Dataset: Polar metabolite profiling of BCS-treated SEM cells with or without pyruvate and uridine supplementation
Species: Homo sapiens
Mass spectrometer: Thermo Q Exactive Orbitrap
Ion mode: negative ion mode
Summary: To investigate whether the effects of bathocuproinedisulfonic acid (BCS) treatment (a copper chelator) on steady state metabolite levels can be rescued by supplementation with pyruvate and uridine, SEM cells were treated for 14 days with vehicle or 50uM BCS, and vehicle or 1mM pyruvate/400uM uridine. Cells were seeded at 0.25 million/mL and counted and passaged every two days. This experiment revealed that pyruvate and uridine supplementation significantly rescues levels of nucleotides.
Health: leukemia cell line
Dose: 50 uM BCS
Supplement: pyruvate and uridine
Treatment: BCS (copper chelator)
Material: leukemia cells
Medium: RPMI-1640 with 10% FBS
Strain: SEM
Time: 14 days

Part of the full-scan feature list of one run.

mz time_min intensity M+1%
149.010 12.57 1.1e5 -
141.092 12.57 1.0e5 -
161.036 12.57 7.6e4 -
167.038 12.57 5.7e4 -
112.988 12.60 3.1e5 -
461.057 12.60 1.1e5 -
137.036 12.60 1.1e5 -
205.160 12.60 1.0e5 -
169.087 12.60 1.0e5 -
178.992 12.60 6.3e4 -
166.015 12.60 6.2e4 -
121.029 12.63 7.2e5 -
98.967 12.63 8.8e4 -
422.088 12.65 1.4e5 14
159.066 12.65 1.0e5 -
144.111 12.65 9.2e4 -
183.103 12.65 8.3e4 -
175.032 12.65 5.6e4 -
115.076 12.68 8.8e5 -
565.098 12.70 6.1e4 -
121.029 12.70 6.7e5 -
367.052 12.70 1.1e5 -
199.134 12.70 6.1e4 -
359.043 12.73 1.1e5 -
175.017 12.73 6.9e4 -
173.082 12.75 7.5e4 -
199.008 12.75 5.5e4 -
116.983 12.78 9.7e5 4
112.988 12.78 2.7e5 -
111.020 12.78 6.6e4 -
427.054 12.78 6.5e4 -
124.016 12.78 5.9e4 -
392.047 12.81 3.2e5 15
337.041 12.81 1.0e5 15
97.029 12.81 7.7e4 -
161.046 12.81 7.7e4 -
175.017 12.81 6.0e4 -
172.025 12.83 4.6e5 7
125.024 12.86 3.0e5 -
312.036 12.90 6.2e5 14
356.026 12.90 6.7e4 -
499.849 12.98 6.2e4 18
156.895 12.99 2.2e5 -
579.028 12.99 1.7e5 18
271.473 12.99 7.2e4 37
418.873 12.99 5.6e4 -
521.983 13.01 5.2e5 15
350.045 13.01 7.1e4 -
240.871 13.01 8.9e5 -
238.870 13.01 6.4e5 -
162.893 13.01 3.8e5 -
239.871 13.01 3.5e5 -
421.872 13.01 7.4e4 21
234.872 13.03 5.5e5 -
242.873 13.03 3.5e5 -
543.952 13.03 2.3e5 28
237.871 13.04 6.1e5 -
349.042 13.04 4.8e5 -
158.893 13.04 1.4e5 -
164.895 13.04 1.3e5 -
316.848 13.04 9.4e4 -
236.870 13.06 3.6e5 -
160.893 13.06 2.5e5 -
159.894 13.06 2.2e5 -
161.894 13.06 1.4e5 -
318.848 13.08 1.2e5 -
189.004 13.09 1.1e6 6
229.959 13.09 2.3e5 -
315.849 13.09 8.4e4 -
314.847 13.12 5.7e4 -
347.026 13.14 3.3e5 12
208.976 13.14 7.6e4 -
312.849 13.14 6.5e4 -
129.019 13.19 6.2e5 -
167.038 13.19 5.9e4 -
115.076 13.25 8.3e5 -
121.029 13.25 7.1e5 -
80.965 13.25 4.3e5 -
112.988 13.25 2.6e5 -
146.025 13.25 7.9e4 -
129.019 13.27 7.2e5 -
93.019 13.27 8.2e4 -
123.902 13.27 5.4e4 -
112.988 13.32 2.8e5 -
215.997 13.32 9.6e4 -
337.041 13.35 5.7e4 -
136.965 13.35 5.6e4 -
198.954 13.43 7.6e4 -
231.948 13.50 1.2e5 -
143.035 13.53 5.8e4 -
153.112 13.58 1.5e5 -
145.098 13.58 5.4e4 -
121.029 13.63 6.7e5 -
345.058 13.65 1.5e5 -
358.017 13.68 7.3e4 -
342.045 13.69 5.8e5 10
240.051 13.69 3.8e5 12
110.025 13.69 2.8e5 -
364.027 13.69 1.6e5 11
447.942 13.69 1.3e5 18
216.051 13.69 1.2e5 -
159.528 13.69 1.1e5 -
424.036 13.69 8.9e4 21
502.013 13.69 7.2e4 -
685.100 13.69 5.6e4 28
663.116 13.71 1.2e5 29
441.943 13.71 8.2e4 -
446.943 13.71 5.5e4 -
128.035 13.71 2.5e5 -
445.941 13.71 8.9e4 -
444.943 13.71 8.0e4 -
146.046 13.71 5.4e4 -
449.944 13.73 5.7e4 -
289.020 13.74 8.5e4 -
129.019 13.76 6.4e5 -
112.988 13.76 2.1e5 -
80.965 13.79 4.0e5 -
121.029 14.00 6.7e5 8
293.176 14.02 2.8e5 -
347.026 14.02 1.5e5 19
131.083 14.05 4.7e5 -
199.098 14.05 7.8e4 -
178.060 14.07 9.6e4 -
235.079 14.09 7.3e4 -
195.086 14.10 2.5e5 -
205.095 14.10 1.2e5 -
369.198 14.12 1.2e5 14
379.207 14.12 1.2e5 -
131.083 14.12 4.6e5 6
183.113 14.15 1.2e6 -
172.958 14.15 5.3e5 -
154.947 14.15 1.8e5 -
138.093 14.15 1.7e5 -
182.109 14.15 5.4e4 -
167.038 14.20 5.8e4 -
116.928 14.38 4.1e5 -
194.906 14.41 6.0e5 -
272.883 14.41 1.9e5 -
195.906 14.41 1.0e5 -
121.029 14.46 7.0e5 -
80.965 14.46 3.9e5 -
129.019 14.49 5.7e5 -
254.982 14.49 3.5e5 -
167.038 14.49 5.8e4 -
396.961 14.54 5.4e4 18
112.937 14.62 5.9e4 -
129.019 14.69 5.4e5 -
166.054 14.72 1.9e5 -
99.009 14.74 3.4e5 -
112.999 14.77 5.5e4 -
258.921 14.82 1.1e5 -
86.025 14.87 5.6e4 -
254.982 15.00 1.1e5 -
238.892 15.19 9.5e4 -
121.029 15.24 6.0e5 -
133.087 15.24 7.6e4 -
213.982 15.26 2.5e5 8
432.942 15.26 6.9e4 -
378.988 15.28 6.6e4 17
129.019 15.29 4.9e5 -
168.984 15.31 5.8e4 -
129.019 15.42 4.8e5 -
444.948 15.47 1.2e5 -
232.925 15.47 9.8e4 -
214.000 15.50 7.9e4 -
129.019 15.52 4.6e5 -
141.002 15.52 1.1e5 -
382.965 15.60 5.8e4 -
167.038 15.63 6.0e4 -
121.029 15.65 6.5e5 -
135.945 15.65 1.6e5 -
351.003 15.70 5.8e4 17
271.987 15.83 1.1e5 -
137.941 15.89 6.7e4 -
406.903 15.94 1.3e5 -
121.029 16.02 6.7e5 -
129.019 16.02 4.9e5 -
87.045 16.02 3.6e5 -
93.019 16.02 7.7e4 -
363.977 16.04 9.4e4 -
90.971 16.07 1.2e5 -
167.038 16.09 5.6e4 -
121.029 16.17 6.1e5 -
105.019 16.27 3.1e5 -
156.943 16.33 9.6e4 -
173.958 16.40 6.0e4 -
121.029 16.48 6.2e5 -
172.958 16.48 5.2e5 -
87.045 16.48 3.5e5 -
328.925 16.48 1.7e5 19
121.029 16.69 6.0e5 -
250.948 16.69 1.2e5 -
99.009 16.72 3.1e5 -
129.019 16.90 4.9e5 -
105.019 16.90 2.9e5 -
110.025 16.90 2.4e5 -
314.886 16.90 7.8e4 -
121.029 16.93 6.5e5 -
87.045 16.93 3.4e5 -
167.038 16.93 5.4e4 -
